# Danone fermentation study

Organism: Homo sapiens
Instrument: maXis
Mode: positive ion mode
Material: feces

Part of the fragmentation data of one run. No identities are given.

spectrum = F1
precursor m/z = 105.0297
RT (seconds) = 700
M/Z, Abundance (%)
105.0320, 100
97.0107, 8
95.0521, 13
77.0403, 9

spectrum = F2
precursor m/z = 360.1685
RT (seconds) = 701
M/Z, Abundance (%)
339.8896, 5
333.3620, 5
332.8689, 5
320.3423, 5
315.8413, 5
314.8725, 15
285.8877, 8
283.8575, 9
276.3435, 5
248.9043, 5
164.0764, 26
163.1598, 5
163.0750, 100
105.0312, 29

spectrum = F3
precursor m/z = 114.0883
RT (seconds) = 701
M/Z, Abundance (%)
114.0887, 7
108.9567, 21
100.9459, 8
90.9463, 100

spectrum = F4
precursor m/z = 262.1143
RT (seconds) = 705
M/Z, Abundance (%)
262.1115, 100
258.0580, 25
245.2213, 31
240.0655, 33
239.9023, 42
214.9349, 42
209.1221, 25
197.9009, 33
195.1781, 39
187.0442, 31
172.9450, 24
143.1088, 28
132.9036, 24
126.0866, 42

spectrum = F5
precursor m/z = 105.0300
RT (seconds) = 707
M/Z, Abundance (%)
105.0321, 100
103.0563, 8
95.0452, 10
89.9804, 12
78.0414, 7
77.0369, 5

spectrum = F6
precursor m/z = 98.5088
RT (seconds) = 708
M/Z, Abundance (%)
96.0069, 69
90.9481, 24
87.0000, 100
77.9962, 21

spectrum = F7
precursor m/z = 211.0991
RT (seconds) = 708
M/Z, Abundance (%)
199.0379, 2
195.0118, 2
193.9380, 2
191.9295, 6
182.0140, 3
170.9196, 2
169.9244, 2
150.0622, 12
149.0585, 100
143.9969, 3
105.0327, 35
99.0450, 2
96.0525, 2
95.0483, 3

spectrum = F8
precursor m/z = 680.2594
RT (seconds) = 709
M/Z, Abundance (%)
666.2708, 6
542.3085, 8
541.8659, 6
535.1356, 6
512.1436, 7
376.2786, 6
369.8623, 8
367.1451, 11
366.1359, 26
365.1340, 100
338.1061, 14
337.1044, 42
251.1624, 6
149.0618, 12

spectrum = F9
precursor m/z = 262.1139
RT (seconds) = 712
M/Z, Abundance (%)
251.9273, 79
245.9898, 100
240.0460, 85
227.1704, 91
217.0735, 73
202.8722, 70
185.8961, 76
173.0771, 64
155.0995, 76

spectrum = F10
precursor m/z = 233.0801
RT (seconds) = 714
M/Z, Abundance (%)
233.0779, 100
230.0839, 4
218.0619, 9
215.0247, 13
212.1337, 3
211.9381, 4
209.0637, 7
201.9270, 3
197.0024, 5
193.9238, 3
158.0217, 3
149.9620, 3
105.0341, 10
77.0400, 4

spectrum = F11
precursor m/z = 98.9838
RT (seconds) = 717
M/Z, Abundance (%)
98.9827, 100
87.5026, 8
87.0037, 29

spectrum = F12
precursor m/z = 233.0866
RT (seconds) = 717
M/Z, Abundance (%)
228.9640, 34
218.0730, 100
217.1031, 42
216.0254, 36
215.0257, 70
209.9391, 33
209.0670, 35
207.0359, 34
205.9399, 49
204.9713, 34
179.9994, 35
169.9138, 40
168.9272, 40
105.0313, 82

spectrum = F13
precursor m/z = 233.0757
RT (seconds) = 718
M/Z, Abundance (%)
233.0778, 100
222.9591, 5
215.0207, 13
213.9457, 5
211.9407, 5
210.9667, 6
210.9342, 6
199.0352, 4
193.9114, 5
179.0038, 6
170.9104, 7
168.9191, 4
113.9588, 4
105.0321, 14

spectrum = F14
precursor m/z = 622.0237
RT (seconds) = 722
M/Z, Abundance (%)
622.0259, 100
539.9938, 15
528.6837, 11
508.3494, 12
496.1674, 14
480.3604, 12
479.7835, 11
409.8136, 9
337.0979, 21
263.8998, 10
226.8721, 12
195.9652, 9
165.9411, 12
126.0266, 9

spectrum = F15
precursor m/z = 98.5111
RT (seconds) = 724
M/Z, Abundance (%)
96.0057, 43
87.0023, 100

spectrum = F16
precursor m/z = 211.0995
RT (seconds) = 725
M/Z, Abundance (%)
194.9534, 6
188.9220, 6
168.9350, 6
153.1213, 8
150.0606, 27
149.0567, 100
149.0320, 5
143.9807, 10
125.9844, 7
113.9591, 6
107.0374, 6
105.0309, 43
85.0990, 6
85.0655, 7

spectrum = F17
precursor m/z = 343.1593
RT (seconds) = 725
M/Z, Abundance (%)
283.8866, 2
164.0777, 13
163.0735, 100
106.0340, 3
105.0313, 20

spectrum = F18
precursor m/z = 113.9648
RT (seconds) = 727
M/Z, Abundance (%)
113.9613, 100
108.9539, 8
100.9397, 16
100.9184, 3
93.0011, 4
91.0063, 3
90.9459, 54
79.0530, 3

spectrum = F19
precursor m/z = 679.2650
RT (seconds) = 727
M/Z, Abundance (%)
543.0563, 5
494.7637, 5
458.3740, 5
451.0480, 4
431.6967, 5
366.1436, 15
366.0632, 6
365.1374, 100
365.0795, 4
363.1319, 4
362.8977, 5
338.1052, 14
337.1040, 47
207.0936, 4

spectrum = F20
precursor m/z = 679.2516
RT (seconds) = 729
M/Z, Abundance (%)
651.1718, 6
586.1718, 5
511.8465, 5
503.2206, 4
476.7648, 5
367.1403, 6
366.1372, 35
365.1342, 94
365.0923, 14
338.1092, 21
337.1010, 100
138.0465, 6
105.0420, 6
92.9510, 7

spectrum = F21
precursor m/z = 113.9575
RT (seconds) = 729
M/Z, Abundance (%)
108.9556, 76
100.9434, 26
90.9459, 100
89.9614, 15
86.0562, 11

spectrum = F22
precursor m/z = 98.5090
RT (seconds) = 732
M/Z, Abundance (%)
90.9456, 9
87.0028, 100
77.9972, 24

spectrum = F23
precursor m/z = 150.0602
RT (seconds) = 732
M/Z, Abundance (%)
150.0620, 66
144.9699, 5
131.9996, 7
126.9673, 8
122.0185, 5
107.0397, 7
106.0335, 5
105.0322, 100

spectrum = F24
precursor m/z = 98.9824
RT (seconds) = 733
M/Z, Abundance (%)
98.9828, 100
96.0089, 26
88.9506, 11
87.0022, 49
80.9709, 6

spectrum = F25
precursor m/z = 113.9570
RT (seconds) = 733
M/Z, Abundance (%)
108.9577, 42
100.9424, 22
97.0635, 8
90.9990, 9
90.9466, 100

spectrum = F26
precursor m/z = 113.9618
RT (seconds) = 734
M/Z, Abundance (%)
113.9622, 100
108.9559, 16
100.9423, 34
91.9471, 6
91.1072, 4
90.9455, 69
88.9332, 5

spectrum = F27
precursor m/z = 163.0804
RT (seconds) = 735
M/Z, Abundance (%)
147.1147, 9
137.0233, 16
134.9478, 9
126.9813, 8
123.0427, 10
105.0315, 100

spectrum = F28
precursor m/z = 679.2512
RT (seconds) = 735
M/Z, Abundance (%)
638.9072, 3
593.3386, 3
529.9338, 6
477.0246, 4
458.0525, 4
368.1494, 3
366.1391, 21
365.1321, 100
365.0110, 3
338.1117, 6
337.1037, 55
267.1535, 3
150.0556, 4
149.0673, 4

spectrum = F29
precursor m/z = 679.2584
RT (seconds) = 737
M/Z, Abundance (%)
641.3513, 4
620.8189, 3
618.4473, 3
615.3104, 4
595.8365, 4
584.7103, 3
498.8085, 3
392.8359, 4
366.1471, 17
365.1356, 100
338.1046, 7
337.1040, 38
208.8643, 3
150.0621, 3

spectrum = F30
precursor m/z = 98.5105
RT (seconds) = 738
M/Z, Abundance (%)
96.0097, 100
95.0121, 18
88.9524, 6
87.0021, 83

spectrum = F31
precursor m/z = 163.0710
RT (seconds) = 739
M/Z, Abundance (%)
163.0735, 100
116.9749, 8
108.9554, 7
105.0325, 93
91.0519, 8
84.0870, 6

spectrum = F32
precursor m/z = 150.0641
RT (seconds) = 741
M/Z, Abundance (%)
150.0638, 100
131.9979, 4
126.9853, 4
122.0026, 4
106.0453, 4
106.0268, 5
105.0302, 44

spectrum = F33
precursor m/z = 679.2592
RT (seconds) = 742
M/Z, Abundance (%)
637.5375, 4
613.8817, 4
495.0298, 3
470.3906, 4
451.0260, 4
423.7440, 4
367.1309, 4
366.1392, 24
365.1363, 100
365.0777, 4
338.1059, 7
337.1042, 61
314.2166, 5
105.0269, 4

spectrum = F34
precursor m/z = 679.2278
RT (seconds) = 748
M/Z, Abundance (%)
595.2632, 3
531.9941, 4
388.8429, 3
367.1398, 8
366.1358, 16
365.1335, 100
365.0514, 3
341.2600, 3
338.1061, 7
337.1034, 46
337.0505, 5
294.1775, 4
279.8276, 3
83.0860, 3

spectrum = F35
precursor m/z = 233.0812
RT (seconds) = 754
M/Z, Abundance (%)
233.0777, 100
218.0708, 6
215.0242, 15
209.0625, 6
197.0143, 3
173.0786, 3
164.9699, 5
162.8965, 4
160.9915, 3
150.9042, 3
139.1168, 3
137.9618, 4
117.9969, 4
105.0323, 7

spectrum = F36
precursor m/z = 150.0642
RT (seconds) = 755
M/Z, Abundance (%)
150.0610, 73
127.9694, 6
123.0157, 9
122.0185, 11
113.9648, 6
106.0345, 9
105.0329, 100
90.9053, 7
78.0405, 9

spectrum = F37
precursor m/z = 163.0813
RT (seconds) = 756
M/Z, Abundance (%)
161.0009, 10
117.9791, 7
106.0355, 26
105.0316, 100
105.0156, 17
92.0538, 9
88.0196, 9

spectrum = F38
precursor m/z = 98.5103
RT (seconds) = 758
M/Z, Abundance (%)
96.0084, 100
95.9808, 9
87.0014, 76
86.0051, 10
82.9953, 8

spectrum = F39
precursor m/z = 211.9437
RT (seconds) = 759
M/Z, Abundance (%)
200.0486, 3
198.0416, 5
153.0824, 6
151.9297, 4
150.0606, 5
149.0583, 100
149.0293, 5
148.9630, 3
125.9873, 4
106.0358, 17
105.0326, 76
84.9574, 5

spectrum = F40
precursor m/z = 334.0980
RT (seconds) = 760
M/Z, Abundance (%)
334.0958, 3
330.8455, 3
215.0270, 2
150.0602, 11
149.0590, 100
105.0326, 4
89.0600, 2

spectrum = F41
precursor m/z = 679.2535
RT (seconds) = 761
M/Z, Abundance (%)
631.0451, 4
566.9959, 3
511.7650, 4
410.8640, 4
407.0436, 3
392.3553, 3
366.1351, 22
365.1345, 100
365.0816, 7
338.1047, 10
337.1034, 72
337.0569, 5
243.1026, 4
163.0736, 3

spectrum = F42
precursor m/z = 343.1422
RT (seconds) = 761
M/Z, Abundance (%)
330.3902, 2
266.9998, 2
263.8882, 3
212.9874, 3
203.0213, 3
164.0775, 15
163.0742, 100
118.9200, 3
105.0316, 29

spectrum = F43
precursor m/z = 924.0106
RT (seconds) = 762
M/Z, Abundance (%)
924.0178, 3
922.0103, 100
789.9880, 11
677.9772, 8
565.9592, 3
321.9291, 3
247.9307, 3

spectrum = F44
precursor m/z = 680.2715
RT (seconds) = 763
M/Z, Abundance (%)
673.9355, 4
588.2709, 3
511.8882, 3
463.0356, 4
434.7322, 4
366.8980, 4
366.1368, 17
365.1375, 100
365.0668, 4
339.1172, 3
338.1019, 11
337.2580, 3
337.1035, 40
327.0680, 3

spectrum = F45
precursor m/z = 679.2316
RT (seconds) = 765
M/Z, Abundance (%)
610.9075, 3
546.8603, 3
529.9409, 3
502.9763, 3
487.9842, 3
421.4507, 3
366.1403, 31
365.1346, 100
365.0764, 4
364.8735, 3
338.1055, 13
337.1056, 49
149.0602, 5
105.0293, 4

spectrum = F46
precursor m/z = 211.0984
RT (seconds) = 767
M/Z, Abundance (%)
211.0972, 5
207.1272, 4
192.9486, 4
187.9357, 3
178.9963, 4
178.9204, 4
177.9029, 7
158.9731, 4
150.0598, 13
149.0586, 100
123.0397, 3
109.1003, 3
106.0372, 9
105.0323, 57

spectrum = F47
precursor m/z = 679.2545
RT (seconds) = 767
M/Z, Abundance (%)
608.4958, 6
580.2253, 6
556.1475, 6
539.3009, 6
488.9041, 5
465.4352, 5
450.7352, 5
367.1533, 12
366.1376, 19
365.1372, 100
359.8759, 5
338.1068, 25
337.1078, 71
296.3679, 5

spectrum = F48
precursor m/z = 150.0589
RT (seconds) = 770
M/Z, Abundance (%)
150.0617, 67
146.0289, 7
140.9499, 6
132.0044, 10
117.0142, 7
106.0358, 6
105.0325, 100
104.9190, 6
104.0093, 9
95.0474, 6
80.9953, 8
77.0385, 8

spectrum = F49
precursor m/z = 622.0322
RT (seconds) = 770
M/Z, Abundance (%)
622.0310, 100
590.3232, 10
558.0067, 20
540.0054, 9
496.9902, 9
475.9934, 8
466.9370, 10
411.9781, 9
399.0904, 12
331.9544, 10
309.9571, 13
287.9429, 8
163.9481, 8
105.0322, 20

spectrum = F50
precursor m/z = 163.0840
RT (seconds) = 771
M/Z, Abundance (%)
156.9738, 6
153.9902, 8
152.0063, 14
127.0373, 8
117.9791, 6
105.0326, 100
77.0384, 12

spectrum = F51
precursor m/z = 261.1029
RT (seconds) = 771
M/Z, Abundance (%)
242.8711, 100
222.9372, 41
207.9663, 56
204.9539, 51
198.9314, 62
198.0143, 59
163.0655, 74
160.9943, 64
145.9576, 67
136.9292, 51
105.0190, 46

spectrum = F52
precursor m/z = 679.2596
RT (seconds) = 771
M/Z, Abundance (%)
545.9767, 3
532.8978, 4
495.7651, 4
403.0184, 3
370.8744, 4
366.1434, 31
365.1352, 100
339.1033, 5
338.1060, 8
337.4008, 3
337.1027, 33
268.0041, 4
163.0751, 6
105.0280, 3

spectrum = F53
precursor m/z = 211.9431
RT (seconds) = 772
M/Z, Abundance (%)
195.9249, 4
193.9278, 8
193.0827, 6
162.0043, 4
150.0596, 4
149.0588, 100
143.9947, 7
133.0851, 4
123.0427, 5
106.0354, 5
105.0320, 15
102.9753, 4
88.9683, 4
84.9607, 4

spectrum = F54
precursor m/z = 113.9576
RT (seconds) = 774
M/Z, Abundance (%)
113.9614, 100
108.9561, 21
100.9412, 8
90.9466, 74

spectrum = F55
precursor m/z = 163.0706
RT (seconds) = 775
M/Z, Abundance (%)
163.0741, 100
147.1623, 4
145.0647, 5
135.0646, 5
127.0739, 7
117.9705, 6
115.0542, 8
106.0344, 7
105.0335, 73
105.0077, 5

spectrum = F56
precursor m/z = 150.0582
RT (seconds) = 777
M/Z, Abundance (%)
150.0608, 52
133.0941, 8
132.0063, 6
122.0192, 9
108.9851, 7
105.0713, 8
105.0319, 100
104.9807, 7
104.8940, 5

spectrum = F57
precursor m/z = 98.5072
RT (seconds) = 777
M/Z, Abundance (%)
96.0090, 90
90.9358, 19
87.0025, 100
81.0320, 14

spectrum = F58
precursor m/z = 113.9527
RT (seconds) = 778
M/Z, Abundance (%)
108.9576, 17
100.9415, 26
99.0027, 12
97.0075, 6
91.9467, 8
91.9355, 9
90.9445, 100
89.9638, 9

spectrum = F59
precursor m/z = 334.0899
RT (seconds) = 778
M/Z, Abundance (%)
334.0884, 3
151.0662, 3
150.0616, 14
149.0582, 100
106.0361, 2
105.0320, 6

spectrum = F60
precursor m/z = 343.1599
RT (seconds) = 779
M/Z, Abundance (%)
322.2160, 4
317.9106, 3
297.0613, 3
296.9061, 3
278.8849, 3
275.8794, 4
251.0644, 3
190.9644, 4
164.0788, 19
163.0753, 100
163.0444, 3
163.0196, 3
105.0306, 33
101.0568, 3

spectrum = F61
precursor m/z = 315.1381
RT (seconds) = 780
M/Z, Abundance (%)
150.0631, 12
149.0583, 100
105.0327, 12

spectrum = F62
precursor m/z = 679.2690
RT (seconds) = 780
M/Z, Abundance (%)
676.9174, 4
630.6801, 3
621.0091, 4
583.0593, 3
518.4120, 3
512.9500, 4
446.9249, 3
367.1309, 3
366.1306, 20
365.1363, 100
338.1109, 20
337.1046, 46
332.0147, 3
149.0567, 3

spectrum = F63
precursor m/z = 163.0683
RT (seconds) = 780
M/Z, Abundance (%)
118.9397, 13
105.0315, 100
95.0477, 25

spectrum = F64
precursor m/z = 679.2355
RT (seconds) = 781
M/Z, Abundance (%)
627.3405, 3
605.3051, 4
576.3187, 4
455.5510, 3
430.4951, 4
367.1386, 5
366.1421, 13
365.1344, 100
339.1090, 3
338.1016, 15
337.1028, 56
337.0403, 6
312.0586, 4
149.0546, 3
